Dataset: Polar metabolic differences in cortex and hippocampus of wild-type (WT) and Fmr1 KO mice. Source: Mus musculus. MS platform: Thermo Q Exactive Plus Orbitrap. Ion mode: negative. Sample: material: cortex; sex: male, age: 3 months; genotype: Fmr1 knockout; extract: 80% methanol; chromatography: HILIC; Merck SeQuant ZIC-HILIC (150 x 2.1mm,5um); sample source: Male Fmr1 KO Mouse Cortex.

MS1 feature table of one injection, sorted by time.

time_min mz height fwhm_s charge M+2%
13.64 124.050 8.4e4 15 - -
13.64 160.051 8.2e4 10 - -
13.64 146.071 7.5e4 12 - -
13.64 119.024 7.4e4 12 - -
13.64 149.046 7.3e4 13 - -
13.64 133.040 6.9e4 10 - -
13.64 146.035 6.3e4 10 - -
13.64 152.046 4.7e4 6 - -
13.64 151.050 3.9e4 23 - -
13.64 134.071 3.3e4 9 - -
13.64 110.024 3.1e4 32 - -
13.69 162.959 8.9e4 9 - -
13.71 210.931 4.0e4 63 - -
13.73 202.073 5.5e4 7 - -
13.73 411.090 4.1e4 96 - -
13.73 166.061 3.7e4 16 - -
13.73 125.034 3.5e4 9 - -
13.73 133.991 3.4e4 67 - -
13.76 187.119 4.3e4 23 - -
13.81 143.107 2.3e5 13 - -
13.81 131.035 1.6e5 6 - -
13.81 162.959 9.3e4 4 - -
13.81 208.934 8.8e4 109 - -
13.81 174.961 3.1e4 60 - -
13.83 112.936 1.8e5 7 - -
13.83 99.007 3.0e4 34 - -
13.90 145.051 2.6e5 7 - -
13.90 131.035 2.1e5 7 - -
13.90 148.051 2.1e5 9 - -
13.90 122.035 2.0e5 7 - -
13.90 136.051 1.7e5 7 - -
13.90 163.062 1.7e5 7 - -
13.90 120.056 1.6e5 9 - -
13.90 130.040 1.5e5 7 - -
13.90 162.959 1.1e5 10 - -
13.90 187.062 8.5e4 7 - -
13.90 160.051 8.5e4 7 - -
13.90 189.077 7.9e4 9 - -
13.90 95.024 7.2e4 18 - -
13.90 93.008 7.2e4 6 - -
13.90 172.062 6.9e4 6 - -
13.90 202.073 6.7e4 10 - -
13.90 173.046 6.6e4 7 - -
13.90 216.089 6.6e4 6 - -
13.90 144.056 6.4e4 19 - -
13.90 133.040 6.3e4 6 - -
13.90 110.035 6.2e4 7 - -
13.90 177.077 6.1e4 9 - -
13.90 125.035 6.1e4 7 - -
13.90 146.035 6.0e4 7 - -
13.90 198.078 5.9e4 12 - -
13.90 146.071 5.6e4 6 - -
13.90 164.046 5.6e4 6 - -
13.90 116.024 4.8e4 6 - -
13.90 210.078 4.5e4 6 - -
13.90 213.089 4.3e4 6 - -
13.90 184.062 4.2e4 9 - -
13.90 228.089 4.2e4 6 - -
13.90 150.030 3.8e4 6 - -
13.90 123.019 3.8e4 6 - -
13.90 158.046 3.7e4 6 - -
13.90 190.073 3.7e4 10 - -
13.90 152.046 3.6e4 6 - -
13.90 99.019 3.6e4 7 - -
13.90 174.066 3.5e4 6 - -
13.90 134.071 3.5e4 9 - -
13.90 114.018 3.5e4 57 - -
13.90 183.067 3.2e4 10 - -
13.90 140.045 3.1e4 6 - -
13.90 205.072 2.9e4 6 - -
13.90 226.073 2.9e4 4 - -
13.93 121.040 2.3e5 195 - -
13.93 130.086 1.6e5 18 - -
13.93 137.035 5.8e4 9 - -
13.93 97.039 4.0e4 19 - -
13.93 113.060 2.9e4 41 - -
14.03 131.035 7.4e4 4 - -
14.03 674.773 5.4e4 3 - -
14.05 224.915 5.8e4 128 - -
14.07 94.992 1.5e5 22 - -
14.07 639.311 4.7e4 3 - -
14.07 126.091 2.9e4 16 - -
14.10 121.028 2.7e5 34 - -
14.12 505.870 3.2e4 4 - -
14.15 114.932 4.6e4 20 - -
14.15 187.062 3.4e4 7 - -
14.17 134.035 7.9e4 9 - -
14.17 107.024 4.3e4 7 - -
14.17 286.912 4.2e4 77 - -
14.17 146.071 3.4e4 13 - -
14.17 149.046 3.4e4 7 - -
14.17 177.077 2.9e4 7 - -
14.17 172.062 2.8e4 7 - -
14.20 673.825 5.3e4 3 1 -
14.20 639.364 3.9e4 6 - -
14.20 607.295 3.2e4 6 - -
14.20 146.035 3.2e4 7 - -
14.22 116.927 1.7e5 53 - -
14.22 96.976 8.8e4 7 - -
14.22 292.892 7.0e4 184 - -
14.29 130.086 1.8e5 19 - -
14.29 310.902 4.1e4 83 - -
14.32 131.035 1.6e5 6 - -
14.32 107.024 9.5e4 6 - -
14.32 110.035 8.5e4 6 - -
14.32 161.045 7.8e4 7 - -
14.32 149.046 6.6e4 6 - -
14.32 173.046 5.8e4 6 - -
14.32 119.024 5.2e4 4 - -
14.32 146.071 4.8e4 4 - -
14.32 166.061 4.7e4 6 - -
14.32 97.039 4.5e4 6 - -
14.32 214.072 4.0e4 4 - -
14.32 161.082 4.0e4 4 - -
14.32 228.089 3.5e4 3 - -
14.32 123.019 3.5e4 4 - -
14.32 110.024 3.2e4 19 - -
14.34 129.091 2.0e5 329 - -
14.34 139.006 3.3e4 20 - -
14.34 156.954 3.1e4 23 - -
14.37 143.107 2.6e5 20 - -
14.37 126.055 2.9e4 42 - -
14.42 233.924 4.7e4 85 - -
14.42 155.107 3.4e4 96 - -
14.46 130.086 1.4e5 6 - -
14.51 131.035 1.1e5 6 - -
14.51 112.039 3.3e4 117 - -
14.51 158.046 3.1e4 10 - -
14.59 130.086 1.3e5 9 - -
14.59 135.044 3.4e4 39 - -
14.59 83.012 2.9e4 12 - -
14.61 131.035 7.3e4 6 - -
14.61 138.940 3.5e4 98 - -
14.61 144.110 3.2e4 41 - -
14.63 121.028 2.8e5 35 - -
14.63 131.070 3.0e4 66 - -
14.66 115.075 3.0e5 216 - -
14.66 188.057 3.1e4 7 - -
14.66 190.073 2.9e4 7 - -
14.66 146.081 2.8e4 67 - -
14.66 170.081 2.8e4 20 - -
14.68 83.024 2.7e5 7 - -
14.68 128.034 2.4e5 31 1 -
14.68 91.029 2.1e5 7 - -
14.68 122.035 2.0e5 6 - -
14.68 131.035 1.5e5 4 - -
14.68 92.024 1.4e5 9 - -
14.68 171.067 1.3e5 9 - -
14.68 105.045 1.3e5 7 - -
14.68 118.040 1.2e5 9 - -
14.68 107.024 9.5e4 7 - -
14.68 147.067 8.7e4 7 - -
14.68 186.078 7.2e4 15 - -
14.68 133.040 6.5e4 7 - -
14.68 172.062 6.4e4 19 - -
14.68 177.077 6.0e4 7 - -
14.68 144.056 5.9e4 4 - -
14.68 146.035 5.7e4 18 - -
14.68 202.073 5.7e4 9 - -
14.68 86.023 5.5e4 15 - -
14.68 135.055 5.4e4 4 - -
14.68 198.078 5.2e4 9 - -
14.68 216.089 4.5e4 7 - -
14.68 151.050 4.4e4 4 - -
14.68 116.024 4.4e4 9 - -
14.68 166.061 4.3e4 9 - -
14.68 158.046 4.1e4 7 - -
14.68 99.019 3.7e4 16 - -
14.68 203.093 3.6e4 6 - -
14.68 228.089 3.3e4 4 - -
14.68 174.066 3.2e4 6 - -
14.68 114.018 3.2e4 58 - -
14.68 134.071 3.0e4 6 - -
14.68 191.057 3.0e4 4 - -
14.68 138.030 2.9e4 6 - -
14.78 90.970 2.0e5 51 - -
14.78 164.115 2.9e4 51 - -
14.81 138.066 3.3e4 10 - -
14.83 157.051 8.6e4 12 - -
14.83 187.062 5.6e4 10 - -
14.85 131.035 1.2e5 6 - -
14.85 202.073 5.1e4 9 - -
14.85 144.056 4.5e4 9 - -
14.85 173.046 4.3e4 9 - -
14.85 198.078 3.4e4 9 - -
14.85 214.073 3.4e4 10 - -
14.85 116.024 3.3e4 9 - -
14.85 216.089 3.2e4 9 - -
14.85 151.050 3.1e4 44 - -
15.00 113.023 2.9e4 53 - -
15.02 176.941 4.8e4 156 - -
15.02 137.060 3.0e4 64 - -
15.02 113.060 2.9e4 58 - -
15.07 90.970 2.1e5 26 - -
15.07 186.114 3.3e4 64 - -
15.10 163.062 1.3e5 9 - -
15.10 175.062 8.0e4 13 - -
15.10 124.050 7.5e4 9 - -
15.10 82.040 7.0e4 13 - -
15.10 162.066 6.8e4 15 - -
15.10 110.035 6.7e4 10 - -
15.10 125.035 6.6e4 9 - -
15.10 186.078 6.5e4 15 - -
15.10 81.044 6.5e4 13 - -
15.10 190.073 4.0e4 6 - -
15.10 201.077 3.8e4 7 - -
15.10 134.071 3.5e4 7 - -
15.10 139.050 3.5e4 6 - -
15.10 108.055 3.1e4 12 - -
15.12 122.035 1.9e5 7 - -
15.12 131.035 1.8e5 7 - -
15.12 145.051 1.7e5 9 - -
15.12 91.029 1.7e5 6 - -
15.12 148.051 1.7e5 9 - -
15.12 136.051 1.4e5 9 - -
15.12 134.035 1.4e5 9 - -
15.12 118.040 1.3e5 23 - -
15.12 120.056 1.2e5 15 - -
15.12 121.051 1.2e5 23 - -
15.12 157.051 1.1e5 7 - -
15.12 133.051 1.1e5 10 - -
15.12 130.040 1.1e5 20 - -
15.12 107.024 8.2e4 7 - -
15.12 150.066 8.0e4 16 - -
15.12 149.046 6.6e4 10 - -
15.12 160.051 6.3e4 9 - -
15.12 187.062 5.8e4 15 - -
15.12 189.077 5.8e4 9 - -
15.12 172.062 5.6e4 18 - -
15.12 173.046 5.5e4 10 - -
15.12 146.035 5.3e4 12 - -
15.12 99.019 5.3e4 7 - -
15.12 93.008 5.1e4 12 - -
15.12 144.056 4.7e4 16 - -
15.12 133.040 4.5e4 12 - -
15.12 97.039 4.2e4 13 - -
15.12 164.046 4.2e4 7 - -
15.12 116.024 3.9e4 13 - -
15.12 113.034 3.9e4 7 - -
15.12 138.030 3.6e4 7 - -
15.12 123.019 3.6e4 7 - -
15.12 166.061 3.5e4 15 - -
15.12 135.055 3.2e4 20 - -
15.12 127.050 3.1e4 58 - -
15.12 210.078 2.9e4 9 - -
15.12 164.082 2.9e4 12 - -
15.12 111.055 2.9e4 10 - -
15.15 121.028 2.6e5 13 - -
15.15 94.992 2.0e5 57 - -
15.17 143.107 2.6e5 26 - -
15.20 130.086 1.6e5 22 - -
15.24 201.113 2.8e4 75 - -
15.27 131.035 8.3e4 6 - -
15.32 147.029 3.5e4 16 - -
15.34 132.056 2.0e5 18 - -
15.34 125.899 3.8e4 7 - -
15.37 94.992 2.2e5 18 - -
15.37 131.035 1.8e5 6 - -
15.37 117.927 1.3e5 47 - -
15.37 119.024 6.2e4 12 - -
15.37 116.024 4.4e4 12 - -
15.37 216.089 4.3e4 12 - -
15.37 313.931 4.3e4 130 - -
15.37 190.073 3.9e4 12 - -
15.37 198.078 3.8e4 20 - -
15.37 201.077 3.3e4 19 - -
15.37 152.046 3.0e4 15 - -
15.39 134.959 3.5e4 140 - -
15.41 143.107 2.6e5 10 - -
15.46 128.034 2.2e5 34 - -
15.46 130.086 1.7e5 18 - -
15.51 121.028 2.7e5 15 - -
15.51 178.933 2.9e4 130 - -
15.51 116.933 2.8e4 28 - -
15.56 129.091 2.0e5 56 - -
15.61 121.028 2.7e5 13 - -
15.61 107.933 3.0e4 37 - -
15.63 146.081 3.1e4 51 - -
15.66 90.970 2.0e5 37 - -
15.66 174.961 2.8e4 15 - -
15.68 131.035 7.7e4 4 - -
15.68 114.018 2.9e4 42 - -
15.71 96.976 8.3e4 37 - -
15.73 78.958 2.4e5 19 - -
15.73 83.024 2.0e5 9 - -
15.73 107.024 7.4e4 9 - -
15.73 110.024 2.9e4 23 - -
15.73 125.899 2.8e4 16 - -
15.76 132.056 2.8e5 13 1 -
15.76 128.034 2.3e5 6 - -
15.76 121.040 2.3e5 129 - -
15.76 145.051 2.0e5 9 - -
15.76 148.051 2.0e5 9 - -
15.76 136.051 1.4e5 9 - -
15.76 92.024 1.2e5 9 - -
15.76 118.040 1.2e5 9 - -
15.76 133.051 1.1e5 7 - -
15.76 157.051 9.9e4 15 - -
15.76 175.062 9.9e4 7 - -
15.76 137.035 7.8e4 7 - -
15.76 186.078 7.6e4 7 - -
15.76 124.050 7.3e4 9 - -
15.76 150.066 7.3e4 15 - -
15.76 160.051 6.9e4 15 - -
15.76 187.062 6.5e4 13 - -
15.76 162.066 6.4e4 16 - -
15.76 189.077 6.3e4 13 - -
15.76 125.034 6.2e4 7 - -
15.76 202.073 5.9e4 13 - -
15.76 119.024 5.9e4 12 - -
15.76 177.077 5.9e4 9 - -
15.76 93.008 5.8e4 7 - -
15.76 172.062 4.9e4 7 - -
15.76 99.019 4.9e4 7 - -
15.76 201.077 4.9e4 7 - -
15.76 173.046 4.9e4 15 - -
15.76 164.046 4.8e4 15 - -
15.76 138.066 4.7e4 7 - -
15.76 123.019 4.5e4 9 - -
15.76 133.040 4.5e4 15 - -
15.76 144.056 4.3e4 10 - -
15.76 166.061 4.3e4 7 - -
15.76 216.089 4.2e4 9 - -
15.76 146.035 4.1e4 9 - -
15.76 146.071 3.5e4 19 - -
15.76 139.050 3.4e4 7 - -
15.76 135.055 3.3e4 13 - -
15.76 150.030 3.3e4 9 - -
15.76 190.073 3.1e4 7 - -
15.76 158.046 3.1e4 9 - -
15.76 134.071 2.8e4 10 - -
15.85 152.046 2.9e4 6 - -
15.88 121.028 2.6e5 12 - -
15.88 94.992 2.5e5 7 - -
15.88 131.035 8.6e4 9 - -
15.88 198.078 4.6e4 4 - -
15.88 116.024 4.2e4 4 - -
15.88 149.060 3.0e4 12 - -
15.95 116.933 3.1e4 37 - -
16.02 128.034 1.8e5 9 - -
16.05 145.051 1.5e5 6 - -
16.05 122.035 1.5e5 7 - -
16.05 136.051 1.3e5 6 - -
16.05 92.024 1.2e5 6 - -
16.05 131.035 1.0e5 6 - -
16.05 108.019 9.8e4 6 - -
16.05 107.024 9.1e4 6 - -
16.05 157.051 7.5e4 7 - -
16.05 110.035 6.8e4 6 - -
16.05 125.034 5.6e4 4 - -
16.05 147.067 5.4e4 9 - -
16.05 186.078 5.1e4 9 - -
16.05 160.051 5.0e4 6 - -
16.05 152.046 4.3e4 4 - -
16.05 172.062 4.3e4 9 - -
16.05 116.024 4.2e4 6 - -
16.05 99.019 4.0e4 4 - -
16.05 114.018 3.5e4 6 - -
16.05 120.019 3.2e4 7 - -
16.05 191.057 3.0e4 6 - -
16.05 138.066 2.9e4 4 - -
16.07 94.992 2.6e5 6 - -
16.07 202.073 4.1e4 9 - -
16.17 131.035 6.2e4 6 - -
16.22 117.927 2.6e5 51 - -
16.24 143.107 2.5e5 7 - -
16.24 128.034 1.8e5 18 - -
16.34 94.992 2.9e5 10 - -
16.34 145.051 1.0e5 16 - -
16.34 99.925 8.2e4 41 - -
16.34 131.035 7.2e4 4 - -
16.34 149.046 3.8e4 4 - -
16.34 160.051 3.4e4 6 - -
16.34 177.077 3.1e4 6 - -
16.34 119.024 2.9e4 6 - -
16.44 117.927 3.1e5 13 - -
